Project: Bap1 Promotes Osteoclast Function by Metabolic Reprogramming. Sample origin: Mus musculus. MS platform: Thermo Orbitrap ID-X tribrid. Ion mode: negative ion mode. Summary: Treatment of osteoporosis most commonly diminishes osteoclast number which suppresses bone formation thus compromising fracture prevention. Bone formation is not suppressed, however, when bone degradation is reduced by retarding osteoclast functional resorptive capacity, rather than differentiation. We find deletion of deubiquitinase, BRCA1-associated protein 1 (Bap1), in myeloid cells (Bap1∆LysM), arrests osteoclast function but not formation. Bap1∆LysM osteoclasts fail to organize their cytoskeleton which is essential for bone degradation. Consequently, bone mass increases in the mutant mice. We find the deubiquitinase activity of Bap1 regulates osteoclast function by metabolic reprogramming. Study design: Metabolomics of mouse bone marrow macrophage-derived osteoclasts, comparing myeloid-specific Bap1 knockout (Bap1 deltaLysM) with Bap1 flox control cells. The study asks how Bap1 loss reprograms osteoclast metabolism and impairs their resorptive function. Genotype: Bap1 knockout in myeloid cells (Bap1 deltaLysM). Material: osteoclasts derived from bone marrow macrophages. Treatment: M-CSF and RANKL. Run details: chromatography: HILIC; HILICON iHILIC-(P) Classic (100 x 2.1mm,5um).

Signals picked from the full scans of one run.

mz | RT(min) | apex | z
379.069 | 4.71 | 4.3e3 | -
250.039 | 4.71 | 3.0e3 | -
160.949 | 4.71 | 2.4e3 | -
116.959 | 4.71 | 2.4e3 | -
101.024 | 4.74 | 2.9e4 | -
161.045 | 4.74 | 1.3e4 | -
71.014 | 4.74 | 9.6e3 | -
367.105 | 4.74 | 9.6e3 | -
113.024 | 4.74 | 9.1e3 | -
482.064 | 4.74 | 6.4e3 | -
205.072 | 4.74 | 3.3e3 | -
203.056 | 4.74 | 1.4e3 | -
90.028 | 4.74 | 1.2e3 | -
128.072 | 4.74 | 1.2e3 | -
179.056 | 4.77 | 3.6e4 | -
190.018 | 4.77 | 1.0e4 | -
496.149 | 4.77 | 7.6e3 | -
158.046 | 4.77 | 6.4e3 | -
176.056 | 4.80 | 2.9e4 | -
172.018 | 4.80 | 4.4e3 | -
125.036 | 4.80 | 4.1e3 | -
341.146 | 4.83 | 3.6e4 | -
529.188 | 4.83 | 2.9e4 | 1
784.153 | 4.83 | 1.8e4 | -
125.900 | 4.83 | 1.5e4 | -
100.040 | 4.83 | 1.4e4 | -
93.001 | 4.83 | 1.4e4 | -
253.218 | 4.83 | 1.0e4 | -
68.578 | 4.83 | 9.7e3 | -
466.143 | 4.83 | 9.1e3 | -
95.025 | 4.83 | 8.8e3 | -
666.190 | 4.83 | 7.9e3 | -
171.066 | 4.83 | 5.0e3 | -
126.031 | 4.83 | 4.8e3 | -
125.024 | 4.83 | 3.5e3 | -
119.035 | 4.86 | 2.8e4 | -
281.249 | 4.86 | 2.7e4 | 1
98.025 | 4.86 | 2.7e4 | -
88.040 | 4.86 | 2.7e4 | -
391.571 | 4.86 | 2.7e4 | 2
130.931 | 4.86 | 2.6e4 | -
625.189 | 4.86 | 2.6e4 | -
639.186 | 4.86 | 2.4e4 | 1
126.905 | 4.86 | 2.3e4 | -
98.061 | 4.86 | 2.2e4 | -
408.024 | 4.86 | 1.8e4 | -
132.929 | 4.86 | 1.7e4 | -
334.095 | 4.86 | 1.5e4 | -
148.040 | 4.86 | 1.2e4 | -
248.974 | 4.86 | 1.0e4 | -
109.041 | 4.86 | 9.7e3 | -
135.045 | 4.86 | 9.3e3 | -
106.041 | 4.86 | 9.2e3 | -
97.041 | 4.86 | 8.8e3 | -
278.034 | 4.86 | 8.5e3 | -
404.142 | 4.86 | 8.4e3 | -
82.041 | 4.86 | 8.2e3 | -
171.103 | 4.86 | 6.8e3 | -
77.014 | 4.86 | 6.6e3 | -
85.004 | 4.86 | 6.4e3 | -
127.897 | 4.86 | 6.4e3 | -
112.999 | 4.86 | 5.9e3 | -
82.030 | 4.86 | 5.2e3 | -
270.102 | 4.86 | 3.7e3 | -
178.051 | 4.89 | 2.9e4 | -
96.977 | 4.89 | 2.8e4 | -
103.004 | 4.89 | 2.7e4 | -
617.174 | 4.89 | 2.4e4 | -
283.082 | 4.89 | 2.1e4 | -
344.075 | 4.89 | 2.0e4 | -
220.083 | 4.89 | 2.0e4 | -
529.190 | 4.89 | 1.9e4 | 1
412.072 | 4.89 | 1.7e4 | -
116.934 | 4.89 | 1.5e4 | -
143.035 | 4.89 | 1.4e4 | -
94.983 | 4.89 | 1.1e4 | -
297.244 | 4.89 | 9.9e3 | -
269.212 | 4.89 | 9.8e3 | -
168.078 | 4.89 | 9.2e3 | -
346.072 | 4.89 | 7.4e3 | -
325.184 | 4.89 | 7.3e3 | -
96.985 | 4.89 | 7.1e3 | -
221.155 | 4.89 | 7.1e3 | -
306.485 | 4.89 | 7.0e3 | -
136.040 | 4.89 | 6.7e3 | -
390.101 | 4.89 | 6.7e3 | -
92.022 | 4.89 | 6.7e3 | -
144.975 | 4.89 | 6.6e3 | -
154.303 | 4.89 | 6.4e3 | -
115.040 | 4.89 | 6.2e3 | -
130.041 | 4.89 | 6.0e3 | -
150.042 | 4.89 | 6.0e3 | -
77.276 | 4.89 | 5.3e3 | -
309.725 | 4.89 | 5.2e3 | -
589.210 | 4.89 | 4.5e3 | -
675.230 | 4.89 | 4.2e3 | -
154.087 | 4.89 | 4.2e3 | -
202.079 | 4.89 | 3.3e3 | -
77.025 | 4.92 | 3.6e4 | -
68.690 | 4.92 | 1.7e4 | -
